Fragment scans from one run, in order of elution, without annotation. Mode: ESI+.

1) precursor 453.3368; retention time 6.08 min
95.086 1.00
107.086 0.62
121.101 0.56
109.101 0.52
119.086 0.47
453.341 0.41
159.117 0.36
81.070 0.35
93.070 0.33
133.101 0.31
145.101 0.28
147.117 0.26
187.148 0.23
161.133 0.23

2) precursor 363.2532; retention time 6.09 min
135.080 1.00
107.086 0.57
121.101 0.43
95.086 0.42
149.132 0.42
81.070 0.39
93.070 0.24
109.101 0.22
161.132 0.21
111.081 0.21
153.091 0.20
149.096 0.20
135.117 0.20
123.117 0.18

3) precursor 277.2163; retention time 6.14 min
93.070 1.00
135.117 0.78
107.086 0.63
121.101 0.61
81.070 0.50
79.055 0.44
149.132 0.39
95.086 0.36
67.055 0.33
277.216 0.32
109.102 0.25
69.071 0.20
133.101 0.20
105.070 0.18

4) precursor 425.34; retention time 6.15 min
95.086 1.00
121.101 0.88
107.086 0.70
109.101 0.66
187.148 0.64
81.070 0.64
133.101 0.62
147.117 0.60
119.086 0.56
135.117 0.54
175.148 0.52
69.070 0.50
173.132 0.49
189.164 0.49

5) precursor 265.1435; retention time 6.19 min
181.049 1.00
163.075 0.42
191.070 0.41
137.060 0.38
247.133 0.34
177.091 0.31
219.138 0.30
265.143 0.21
69.070 0.21
229.122 0.14
95.086 0.11
81.070 0.09
67.055 0.07
147.081 0.07

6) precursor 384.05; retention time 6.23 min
157.041 1.00
319.073 0.57
291.079 0.28
327.018 0.27
311.995 0.26
277.062 0.22
320.077 0.22
287.047 0.20
159.038 0.18
304.049 0.18
329.015 0.18
323.023 0.16
321.070 0.14
289.066 0.14

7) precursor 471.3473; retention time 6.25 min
95.086 1.00
83.050 0.88
187.148 0.77
121.101 0.76
109.101 0.71
107.086 0.68
63.989 0.63
189.164 0.55
135.117 0.54
119.085 0.53
147.117 0.51
133.101 0.50
81.070 0.46
161.132 0.45

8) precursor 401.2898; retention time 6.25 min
57.071 1.00
71.086 0.96
97.029 0.90
95.086 0.79
85.102 0.65
81.070 0.46
83.086 0.39
109.101 0.38
69.070 0.24
283.263 0.23
67.055 0.22
99.044 0.21
97.102 0.20
123.117 0.18

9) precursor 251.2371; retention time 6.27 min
95.086 1.00
81.070 0.59
169.159 0.50
109.101 0.42
67.055 0.37
57.034 0.35
57.071 0.31
71.086 0.28
69.070 0.26
83.086 0.16
121.101 0.15
97.102 0.14
55.055 0.12
93.070 0.11

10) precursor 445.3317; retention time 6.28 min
109.101 1.00
121.101 0.90
85.065 0.80
95.086 0.78
175.148 0.78
107.086 0.72
189.164 0.60
163.148 0.57
201.164 0.51
153.091 0.45
187.148 0.45
81.070 0.45
147.117 0.44
161.132 0.43

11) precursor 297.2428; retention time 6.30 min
183.138 1.00
81.070 0.39
95.086 0.37
69.071 0.25
109.102 0.25
169.159 0.22
67.055 0.20
83.086 0.18
71.086 0.17
153.128 0.15
135.117 0.15
57.071 0.15
121.102 0.12
107.086 0.12

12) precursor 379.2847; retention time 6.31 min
95.086 1.00
81.070 0.96
67.055 0.79
109.102 0.49
69.071 0.25
93.070 0.25
83.086 0.21
107.086 0.18
79.055 0.18
121.101 0.17
55.055 0.17
123.117 0.16
133.101 0.15
97.102 0.14

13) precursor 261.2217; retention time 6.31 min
261.221 1.00
95.086 0.68
243.211 0.60
93.070 0.60
121.101 0.58
81.070 0.57
107.086 0.49
67.055 0.42
135.117 0.41
79.055 0.36
131.086 0.33
149.096 0.32
159.117 0.28
109.101 0.27

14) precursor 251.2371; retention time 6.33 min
69.070 1.00
95.086 0.83
83.086 0.68
81.070 0.58
153.127 0.53
55.019 0.40
67.055 0.38
109.101 0.34
57.071 0.30
55.055 0.28
135.117 0.27
97.102 0.26
57.034 0.23
93.070 0.23

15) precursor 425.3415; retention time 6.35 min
95.086 1.00
189.164 0.93
81.070 0.70
109.101 0.69
107.086 0.65
121.101 0.64
133.101 0.61
119.086 0.57
147.117 0.52
187.148 0.52
135.117 0.44
69.070 0.39
175.148 0.39
145.101 0.35

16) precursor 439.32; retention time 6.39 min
95.086 1.00
109.101 0.70
107.086 0.53
119.086 0.53
133.101 0.52
121.101 0.50
189.164 0.40
159.117 0.38
147.117 0.36
81.070 0.36
201.164 0.32
135.117 0.32
161.132 0.30
215.179 0.29

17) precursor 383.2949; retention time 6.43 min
147.117 1.00
95.086 0.68
119.086 0.50
109.101 0.48
107.086 0.47
121.101 0.47
93.070 0.46
133.101 0.46
81.070 0.45
161.132 0.41
145.101 0.40
105.070 0.40
135.117 0.38
159.117 0.30

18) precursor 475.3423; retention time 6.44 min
121.101 1.00
189.164 0.99
109.101 0.87
107.086 0.85
175.148 0.84
95.086 0.69
236.149 0.46
147.117 0.44
149.132 0.44
153.091 0.40
135.117 0.40
161.132 0.39
173.133 0.35
133.101 0.34

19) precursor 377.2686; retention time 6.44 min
135.080 1.00
107.086 0.56
147.117 0.50
121.101 0.46
95.086 0.42
81.070 0.34
135.117 0.33
109.102 0.33
149.096 0.30
93.070 0.30
133.101 0.29
119.086 0.28
105.070 0.25
159.117 0.24

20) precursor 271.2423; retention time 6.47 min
271.242 1.00
201.164 0.71
109.101 0.51
175.148 0.48
95.086 0.30
81.070 0.27
215.180 0.26
105.070 0.25
149.133 0.24
189.164 0.22
119.086 0.21
161.132 0.21
67.055 0.18
163.148 0.17

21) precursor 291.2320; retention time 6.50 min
177.164 1.00
121.101 0.33
109.101 0.26
95.086 0.26
81.070 0.24
107.086 0.17
123.117 0.16
161.132 0.14
175.148 0.13
231.211 0.13
105.070 0.12
135.117 0.12
123.081 0.12
119.086 0.11

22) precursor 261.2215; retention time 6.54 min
93.070 1.00
121.101 0.90
135.117 0.82
107.086 0.79
81.070 0.74
95.086 0.63
149.132 0.60
261.221 0.60
79.055 0.56
243.211 0.50
67.055 0.47
163.148 0.45
109.101 0.34
119.086 0.27

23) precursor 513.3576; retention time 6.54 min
95.086 1.00
513.359 0.93
107.086 0.88
109.102 0.87
121.101 0.80
81.070 0.71
135.117 0.64
187.148 0.61
201.163 0.59
177.164 0.58
133.101 0.52
185.132 0.45
147.117 0.45
123.117 0.41

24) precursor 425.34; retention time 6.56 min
95.086 1.00
109.101 0.81
121.101 0.74
149.132 0.69
135.117 0.68
191.179 0.67
133.101 0.65
107.086 0.65
147.117 0.52
119.086 0.51
81.070 0.48
189.164 0.48
161.132 0.47
175.148 0.42

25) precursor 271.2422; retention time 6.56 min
271.242 1.00
95.086 0.63
109.101 0.60
147.117 0.50
215.179 0.41
149.132 0.38
175.148 0.38
121.101 0.38
123.117 0.37
107.086 0.37
161.132 0.36
81.070 0.35
201.164 0.34
133.101 0.32

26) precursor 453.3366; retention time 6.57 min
95.086 1.00
121.101 0.77
109.101 0.74
187.148 0.74
201.164 0.73
159.117 0.66
133.101 0.63
107.086 0.61
161.132 0.61
81.070 0.53
145.101 0.52
135.117 0.51
119.086 0.50
147.117 0.50

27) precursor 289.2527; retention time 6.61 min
163.148 1.00
149.132 0.29
123.117 0.16
107.086 0.13
109.101 0.12
81.070 0.12
95.086 0.09
121.101 0.07
164.152 0.07
93.070 0.06
135.117 0.05
289.252 0.04
69.070 0.04
175.148 0.04

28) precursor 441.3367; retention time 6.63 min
95.086 1.00
109.102 0.77
189.164 0.73
81.070 0.69
121.101 0.67
107.086 0.62
147.117 0.58
187.148 0.55
119.086 0.54
161.133 0.54
135.117 0.54
133.101 0.50
69.071 0.47
159.117 0.41

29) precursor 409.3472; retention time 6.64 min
189.164 1.00
95.086 0.48
133.101 0.39
187.148 0.35
109.102 0.31
147.117 0.30
121.101 0.30
119.086 0.28
107.086 0.27
81.070 0.23
135.117 0.21
203.180 0.20
161.132 0.19
105.070 0.18

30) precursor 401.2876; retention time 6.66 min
57.071 1.00
95.086 0.86
71.086 0.81
97.029 0.69
85.102 0.55
81.070 0.55
109.101 0.50
69.034 0.46
83.086 0.37
311.294 0.37
283.263 0.33
69.071 0.24
81.034 0.22
85.029 0.22

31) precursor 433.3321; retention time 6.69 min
95.086 1.00
135.117 0.99
121.101 0.87
109.102 0.81
177.128 0.62
107.086 0.58
195.138 0.52
81.070 0.50
133.101 0.49
147.117 0.45
93.070 0.41
123.117 0.39
149.132 0.38
163.112 0.38

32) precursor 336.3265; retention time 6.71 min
95.086 1.00
81.070 0.98
69.071 0.81
83.086 0.76
109.101 0.70
67.055 0.57
97.102 0.57
57.071 0.34
55.055 0.34
123.117 0.34
121.101 0.33
107.086 0.31
133.101 0.25
135.117 0.25

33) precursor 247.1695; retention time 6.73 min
201.164 1.00
133.101 0.20
145.101 0.12
159.117 0.11
202.167 0.10
177.091 0.09
119.086 0.09
107.086 0.08
247.169 0.08
131.086 0.06
95.086 0.06
173.132 0.06
105.070 0.05
161.132 0.05

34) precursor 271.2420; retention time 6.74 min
271.242 1.00
201.164 0.57
175.148 0.44
109.101 0.39
105.070 0.32
149.132 0.30
95.086 0.29
215.179 0.28
81.070 0.27
161.132 0.27
137.132 0.25
119.086 0.21
189.164 0.20
163.148 0.20

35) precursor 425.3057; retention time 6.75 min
69.071 1.00
95.086 0.47
83.086 0.41
81.070 0.31
109.102 0.30
121.101 0.30
107.086 0.30
135.117 0.23
93.070 0.20
119.086 0.20
161.133 0.19
133.101 0.17
57.071 0.16
157.101 0.15

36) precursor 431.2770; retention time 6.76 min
431.276 1.00
311.294 0.18
95.086 0.08
81.070 0.07
107.086 0.07
109.102 0.06
121.102 0.05
135.117 0.05
312.297 0.05
69.070 0.04
123.117 0.04
119.086 0.03
133.101 0.03
93.070 0.03

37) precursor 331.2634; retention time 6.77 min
163.148 1.00
149.132 0.36
109.101 0.33
107.086 0.32
123.117 0.27
95.086 0.21
81.070 0.20
121.101 0.17
161.133 0.15
93.070 0.12
271.242 0.11
63.944 0.11
175.148 0.10
135.117 0.09

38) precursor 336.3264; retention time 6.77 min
95.086 1.00
81.070 0.94
69.071 0.79
83.086 0.72
109.101 0.62
97.102 0.55
67.055 0.49
57.071 0.37
55.055 0.33
121.101 0.29
123.117 0.28
135.117 0.25
93.070 0.24
107.086 0.22

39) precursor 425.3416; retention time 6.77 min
95.086 1.00
69.071 0.91
109.101 0.86
121.101 0.84
201.164 0.83
161.132 0.82
107.086 0.78
159.117 0.65
145.101 0.62
81.070 0.59
187.148 0.58
135.117 0.55
85.065 0.54
133.101 0.52

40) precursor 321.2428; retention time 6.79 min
219.174 1.00
107.086 0.93
149.096 0.80
63.974 0.74
81.070 0.70
97.101 0.69
79.055 0.66
95.086 0.62
119.086 0.62
93.070 0.61
67.055 0.56
125.096 0.56
133.102 0.51
55.055 0.45

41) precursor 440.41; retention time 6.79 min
95.086 1.00
137.133 0.80
81.070 0.73
60.045 0.62
109.101 0.51
123.117 0.44
69.071 0.22
138.136 0.19
186.185 0.19
83.086 0.17
121.101 0.16
213.164 0.15
107.086 0.14
67.055 0.13

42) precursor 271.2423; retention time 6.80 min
271.242 1.00
109.101 0.50
201.164 0.47
95.086 0.39
175.148 0.37
161.132 0.33
149.133 0.32
81.070 0.31
215.180 0.30
105.070 0.26
163.148 0.25
121.101 0.25
107.086 0.22
189.164 0.22

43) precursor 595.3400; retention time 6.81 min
529.283 1.00
511.272 0.71
531.299 0.44
495.241 0.33
496.247 0.21
480.218 0.20
530.286 0.13
512.275 0.11
532.301 0.07
513.280 0.07
513.254 0.06
494.231 0.05
571.329 0.04
497.255 0.03

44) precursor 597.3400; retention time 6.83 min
531.280 1.00
513.268 0.74
533.295 0.45
530.286 0.40
497.241 0.35
512.276 0.34
532.295 0.27
498.245 0.25
496.242 0.21
482.214 0.19
514.268 0.17
481.219 0.12
63.971 0.12
63.967 0.09

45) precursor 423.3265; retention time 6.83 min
95.086 1.00
109.102 0.81
107.086 0.68
121.101 0.64
81.071 0.62
187.148 0.60
133.101 0.59
69.071 0.56
119.086 0.54
147.117 0.51
135.117 0.50
161.133 0.48
201.164 0.47
145.101 0.46

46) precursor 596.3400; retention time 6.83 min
529.283 1.00
511.272 0.75
531.290 0.60
530.287 0.52
495.241 0.40
496.246 0.38
512.276 0.38
513.270 0.35
480.217 0.26
532.304 0.26
497.244 0.21
533.295 0.14
481.221 0.10
482.216 0.06

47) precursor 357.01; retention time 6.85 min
357.011 1.00
341.987 0.40
340.994 0.05
342.991 0.03
268.994 0.01

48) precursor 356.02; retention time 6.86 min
339.990 1.00
356.017 0.96
341.987 0.58
340.994 0.33
266.998 0.05
311.995 0.03
322.986 0.02

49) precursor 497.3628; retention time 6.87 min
229.195 1.00
95.086 0.97
109.102 0.86
121.101 0.85
119.086 0.85
107.086 0.83
187.148 0.72
64.058 0.69
133.101 0.67
161.133 0.64
189.164 0.63
135.117 0.62
201.164 0.57
497.356 0.57

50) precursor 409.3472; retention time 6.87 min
95.086 1.00
177.164 0.81
203.179 0.78
109.101 0.74
121.101 0.72
107.086 0.70
189.164 0.65
81.070 0.57
149.132 0.54
205.159 0.49
147.117 0.49
119.086 0.48
175.148 0.47
133.101 0.46

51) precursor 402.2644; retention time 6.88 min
172.061 1.00
128.071 0.76
384.253 0.47
175.148 0.39
105.070 0.32
283.263 0.25
312.195 0.23
274.180 0.17
95.086 0.17
109.101 0.17
177.164 0.16
119.086 0.16
154.086 0.16
140.071 0.15

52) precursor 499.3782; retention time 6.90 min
95.086 1.00
109.102 0.90
121.102 0.77
107.086 0.74
81.071 0.69
133.102 0.61
203.180 0.60
135.117 0.59
119.086 0.58
467.314 0.58
147.117 0.54
499.382 0.48
93.071 0.48
69.071 0.47

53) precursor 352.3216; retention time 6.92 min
81.070 1.00
95.086 0.96
67.055 0.61
109.102 0.49
69.071 0.32
123.117 0.27
83.086 0.27
71.086 0.22
121.101 0.19
57.071 0.19
97.102 0.15
107.086 0.13
93.070 0.13
135.117 0.13

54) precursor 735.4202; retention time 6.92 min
457.232 1.00
735.418 0.44
441.237 0.13
458.235 0.11
679.358 0.09
514.266 0.06
513.258 0.05
253.081 0.05
499.243 0.04
181.071 0.03
237.085 0.03
678.347 0.03
370.202 0.03
371.207 0.03

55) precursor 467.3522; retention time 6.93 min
95.086 1.00
467.357 0.74
121.102 0.73
109.102 0.64
107.086 0.61
81.070 0.44
189.164 0.40
135.117 0.36
133.101 0.33
119.086 0.30
123.117 0.30
177.164 0.30
147.117 0.30
159.117 0.28

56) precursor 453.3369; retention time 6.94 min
189.164 1.00
175.148 0.69
119.086 0.57
191.180 0.38
135.117 0.34
95.086 0.34
121.101 0.26
107.086 0.24
161.133 0.22
453.337 0.22
109.102 0.20
133.101 0.20
93.070 0.18
147.117 0.17

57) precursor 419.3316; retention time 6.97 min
95.086 1.00
185.133 0.89
199.148 0.64
109.101 0.57
419.331 0.54
145.101 0.47
107.086 0.41
173.132 0.38
171.117 0.38
159.117 0.36
119.086 0.36
157.101 0.32
81.070 0.32
69.070 0.29

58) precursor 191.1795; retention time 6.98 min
191.180 1.00
95.086 0.67
121.101 0.65
135.117 0.58
107.086 0.37
109.102 0.33
69.071 0.20
93.070 0.20
149.133 0.14
83.086 0.13
81.071 0.10
97.102 0.09
123.117 0.08
55.055 0.06

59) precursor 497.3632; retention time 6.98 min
229.196 1.00
119.086 0.64
95.086 0.63
109.102 0.61
121.102 0.57
107.086 0.48
135.117 0.42
133.101 0.39
173.133 0.36
187.148 0.36
159.117 0.35
81.070 0.34
255.211 0.33
147.117 0.31

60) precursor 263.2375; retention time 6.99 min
81.071 1.00
95.086 0.90
67.055 0.66
109.102 0.54
123.117 0.24
93.070 0.22
263.237 0.22
133.101 0.21
69.071 0.20
121.102 0.20
83.086 0.20
245.227 0.20
107.086 0.17
147.117 0.15

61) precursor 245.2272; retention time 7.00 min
245.227 1.00
161.133 0.86
133.102 0.79
121.102 0.74
95.086 0.73
147.117 0.61
81.071 0.56
175.149 0.55
93.071 0.49
119.086 0.47
107.086 0.45
163.149 0.43
67.055 0.38
109.102 0.33

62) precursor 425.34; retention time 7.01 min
95.086 1.00
121.102 0.70
107.086 0.69
187.149 0.65
109.102 0.62
189.165 0.59
133.102 0.58
69.071 0.54
81.071 0.53
175.149 0.44
147.117 0.42
135.117 0.41
119.086 0.38
97.102 0.36

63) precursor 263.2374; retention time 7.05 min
81.070 1.00
95.086 0.92
67.055 0.64
109.102 0.55
93.070 0.26
121.102 0.25
123.117 0.24
69.071 0.23
245.227 0.21
133.101 0.20
107.086 0.19
263.237 0.19
83.086 0.17
57.071 0.16

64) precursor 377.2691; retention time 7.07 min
81.070 1.00
93.070 0.96
95.086 0.82
67.055 0.79
121.101 0.70
79.055 0.64
107.086 0.62
135.117 0.57
109.102 0.41
149.132 0.38
105.070 0.32
133.101 0.30
261.221 0.30
89.060 0.30

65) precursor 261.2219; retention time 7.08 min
93.070 1.00
121.102 0.80
81.071 0.77
107.086 0.74
135.117 0.70
95.086 0.70
79.055 0.59
67.055 0.52
261.222 0.48
149.133 0.33
109.102 0.33
119.086 0.27
243.211 0.26
147.117 0.25

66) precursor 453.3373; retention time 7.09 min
95.086 1.00
107.086 0.98
81.071 0.89
133.101 0.87
121.102 0.85
109.102 0.82
201.164 0.79
175.148 0.71
187.148 0.61
119.086 0.60
147.117 0.60
135.117 0.59
159.117 0.53
295.242 0.53

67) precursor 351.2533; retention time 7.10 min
179.107 1.00
133.101 0.55
107.086 0.48
161.096 0.48
93.070 0.28
135.117 0.22
119.086 0.15
121.065 0.12
91.055 0.11
105.070 0.09
121.101 0.08
81.070 0.08
95.086 0.08
109.102 0.07

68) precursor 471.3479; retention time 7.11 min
229.159 1.00
453.336 0.36
233.154 0.20
95.086 0.18
247.169 0.17
81.070 0.16
109.102 0.15
283.206 0.14
121.101 0.13
215.143 0.12
107.086 0.11
230.162 0.10
153.054 0.09
123.117 0.08

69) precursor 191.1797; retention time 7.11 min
191.180 1.00
121.101 0.71
95.086 0.63
135.117 0.61
107.086 0.41
109.101 0.33
69.071 0.24
93.070 0.19
149.133 0.19
83.086 0.13
81.070 0.12
97.102 0.09
55.055 0.07
123.117 0.06

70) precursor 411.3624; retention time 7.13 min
95.086 1.00
163.148 0.68
107.086 0.65
109.101 0.57
121.101 0.55
81.070 0.50
149.132 0.49
135.117 0.43
189.164 0.42
327.078 0.39
69.070 0.37
119.086 0.36
177.164 0.36
133.101 0.34

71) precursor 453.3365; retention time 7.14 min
95.086 1.00
107.086 0.89
109.102 0.86
121.101 0.66
175.148 0.63
119.086 0.62
133.101 0.55
147.117 0.51
161.132 0.51
159.117 0.50
81.070 0.50
135.117 0.50
149.132 0.45
64.015 0.44

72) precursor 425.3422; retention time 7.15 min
95.086 1.00
189.164 0.93
121.101 0.81
109.102 0.80
107.086 0.77
187.148 0.65
81.070 0.62
133.101 0.62
135.117 0.62
119.086 0.60
147.117 0.59
175.148 0.56
69.071 0.50
201.164 0.40

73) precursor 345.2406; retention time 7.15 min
345.241 1.00
107.086 0.05
95.086 0.04
133.101 0.04
109.102 0.04
57.071 0.04
83.086 0.04
318.880 0.03
67.055 0.02

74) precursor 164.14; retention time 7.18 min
164.143 1.00
113.964 0.79
72.938 0.21
131.974 0.20
90.948 0.08
107.086 0.03
99.949 0.02
133.954 0.02
115.943 0.02
135.104 0.02
140.984 0.02

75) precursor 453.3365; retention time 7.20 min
95.086 1.00
109.101 0.79
107.086 0.79
229.159 0.72
81.070 0.63
121.101 0.63
453.340 0.59
435.326 0.57
159.117 0.57
133.101 0.56
201.164 0.55
187.148 0.55
119.086 0.54
64.010 0.48

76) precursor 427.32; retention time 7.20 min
69.071 1.00
83.086 0.28
95.086 0.27
107.086 0.22
57.071 0.20
121.101 0.18
109.102 0.16
81.070 0.16
135.117 0.15
63.912 0.15
147.117 0.14
161.132 0.14
381.314 0.12
133.101 0.12

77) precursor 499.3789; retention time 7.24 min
95.086 1.00
109.102 0.81
107.086 0.68
121.102 0.67
119.086 0.58
81.070 0.57
133.101 0.54
135.117 0.51
69.071 0.49
189.164 0.48
161.133 0.46
147.117 0.45
159.117 0.37
123.117 0.35

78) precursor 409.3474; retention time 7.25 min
95.086 1.00
99.081 0.86
109.102 0.58
121.101 0.46
107.086 0.40
135.117 0.39
147.117 0.36
187.148 0.34
81.070 0.33
133.101 0.31
173.133 0.29
175.148 0.29
201.164 0.27
145.101 0.27

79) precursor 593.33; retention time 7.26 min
527.268 1.00
509.257 0.67
529.283 0.51
493.225 0.27
478.202 0.25
528.271 0.18
494.232 0.16
511.239 0.11
510.259 0.11
530.287 0.09
492.218 0.08
569.312 0.07
479.207 0.03
570.315 0.03

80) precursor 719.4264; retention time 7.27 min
719.426 1.00
441.238 0.19
370.200 0.07
442.240 0.02
94.027 0.02
301.180 0.01
163.049 0.01
663.365 0.01
344.221 0.01
371.205 0.01

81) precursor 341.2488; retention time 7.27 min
107.086 1.00
121.101 0.60
95.086 0.32
187.148 0.26
295.242 0.25
175.148 0.18
109.102 0.18
119.086 0.14
93.070 0.13
105.070 0.11
133.101 0.09
161.133 0.09
173.133 0.09
201.164 0.09

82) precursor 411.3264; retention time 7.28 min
95.086 1.00
109.102 0.64
107.086 0.60
121.102 0.56
81.070 0.52
189.164 0.47
133.101 0.43
147.117 0.41
161.133 0.36
135.117 0.34
177.164 0.34
99.081 0.33
203.180 0.32
83.086 0.30

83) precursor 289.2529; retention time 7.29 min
163.149 1.00
149.133 0.30
123.117 0.15
107.086 0.13
109.102 0.13
81.071 0.11
95.086 0.09
121.102 0.07
135.117 0.06
289.254 0.06
93.071 0.05
164.152 0.05
69.071 0.04
175.149 0.04

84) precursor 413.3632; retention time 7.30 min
69.071 1.00
57.071 0.89
83.086 0.87
97.102 0.60
71.086 0.59
95.086 0.56
81.070 0.50
55.055 0.47
85.102 0.35
109.102 0.34
121.101 0.31
57.034 0.29
67.055 0.26
135.117 0.25

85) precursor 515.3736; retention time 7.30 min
189.164 1.00
469.368 0.91
201.164 0.81
203.179 0.48
95.086 0.48
119.086 0.42
135.117 0.41
147.117 0.41
205.159 0.39
187.148 0.37
121.101 0.35
109.101 0.34
107.086 0.34
175.148 0.32

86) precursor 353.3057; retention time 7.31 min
95.086 1.00
81.071 0.91
69.071 0.73
83.086 0.67
57.071 0.65
67.055 0.60
121.102 0.52
109.102 0.47
97.102 0.47
71.086 0.46
135.117 0.43
107.086 0.36
55.055 0.34
93.070 0.31

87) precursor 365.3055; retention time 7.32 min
95.086 1.00
81.070 0.91
121.101 0.80
93.070 0.78
69.071 0.77
83.086 0.65
67.055 0.61
107.086 0.53
109.102 0.50
135.117 0.49
97.102 0.46
55.055 0.34
79.055 0.31
57.071 0.28

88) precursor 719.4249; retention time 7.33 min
719.424 1.00
441.236 0.19
370.199 0.08
442.239 0.02
109.101 0.01
89.060 0.01
81.070 0.01
121.101 0.01
163.048 0.01
159.117 0.01
704.413 0.01
642.238 0.01
301.178 0.01
463.356 0.01

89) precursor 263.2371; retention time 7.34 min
95.086 1.00
81.071 0.89
109.102 0.59
67.055 0.53
245.227 0.37
263.237 0.30
123.117 0.29
121.102 0.29
133.101 0.26
93.070 0.25
107.086 0.24
147.117 0.24
119.086 0.24
57.071 0.22

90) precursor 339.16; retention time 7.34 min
191.001 1.00
176.986 0.52
187.006 0.42
172.991 0.27
159.011 0.23
171.012 0.23
205.017 0.22
169.032 0.20
227.037 0.20
189.006 0.19
201.022 0.19
185.026 0.17
173.027 0.16
203.001 0.15

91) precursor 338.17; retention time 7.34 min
189.006 1.00
174.990 0.64
185.011 0.42
170.996 0.32
191.001 0.27
157.016 0.23
169.016 0.22
131.000 0.21
203.021 0.21
225.042 0.20
176.986 0.19
199.027 0.18
171.032 0.18
183.032 0.17

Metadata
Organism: Euphorbiaceae
Mass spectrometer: Q-Exactive Plus
Preparation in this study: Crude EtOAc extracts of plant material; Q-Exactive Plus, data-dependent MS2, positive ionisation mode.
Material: plant crude extract
Extract: ethyl acetate
Method: Q-Exactive Plus, ddMS2, positive mode
Setting: New Caledonia
Dataset: New Caledonian Euphorbiaceae part1
Tags: euphorbiaceae, new-caledonia
